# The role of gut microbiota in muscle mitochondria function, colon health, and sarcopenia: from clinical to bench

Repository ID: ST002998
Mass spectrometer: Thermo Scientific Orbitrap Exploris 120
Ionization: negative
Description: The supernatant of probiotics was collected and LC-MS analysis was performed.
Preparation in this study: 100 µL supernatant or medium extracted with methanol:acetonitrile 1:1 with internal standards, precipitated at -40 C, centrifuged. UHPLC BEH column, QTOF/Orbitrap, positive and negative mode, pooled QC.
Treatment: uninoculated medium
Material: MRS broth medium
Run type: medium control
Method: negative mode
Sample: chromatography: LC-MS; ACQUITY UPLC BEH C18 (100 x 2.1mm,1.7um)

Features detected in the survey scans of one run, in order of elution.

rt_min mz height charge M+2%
4.16 661.3 2.6e5 1 -
4.16 536.2 2.5e5 1 -
4.16 461.2 2.4e5 - -
4.16 507.3 1.6e5 - -
4.16 710.8 1.5e5 - -
4.16 759.3 1.3e5 - -
4.16 532.2 1.3e5 - -
4.16 770.9 1.3e5 - -
4.16 249.0 1.2e5 - -
4.16 281.2 1.1e5 - -
4.16 957.4 7.9e4 - -
4.16 399.7 7.9e4 - -
4.16 461.7 7.3e4 - -
4.16 279.1 6.7e4 - -
4.16 487.2 5.7e4 - -
4.17 353.1 1.7e6 - -
4.17 419.1 7.0e5 - -
4.17 436.2 6.5e5 1 -
4.17 345.1 5.5e5 - -
4.17 255.2 4.3e5 1 -
4.17 398.2 3.5e5 - -
4.17 418.2 3.2e5 - -
4.17 399.2 2.8e5 - -
4.17 447.1 2.8e5 - -
4.17 466.2 2.7e5 - -
4.17 794.8 2.6e5 1 -
4.17 585.2 2.5e5 - -
4.17 795.3 2.4e5 - -
4.17 799.4 2.3e5 - -
4.17 280.1 2.2e5 - -
4.17 518.2 1.8e5 - -
4.17 539.2 1.7e5 - -
4.17 572.8 1.4e5 - -
4.17 621.3 1.2e5 - -
4.17 788.4 1.2e5 - -
4.17 539.8 1.2e5 - -
4.17 506.2 1.0e5 - -
4.17 652.8 9.5e4 - -
4.17 355.1 8.2e4 - -
4.17 644.8 7.2e4 - -
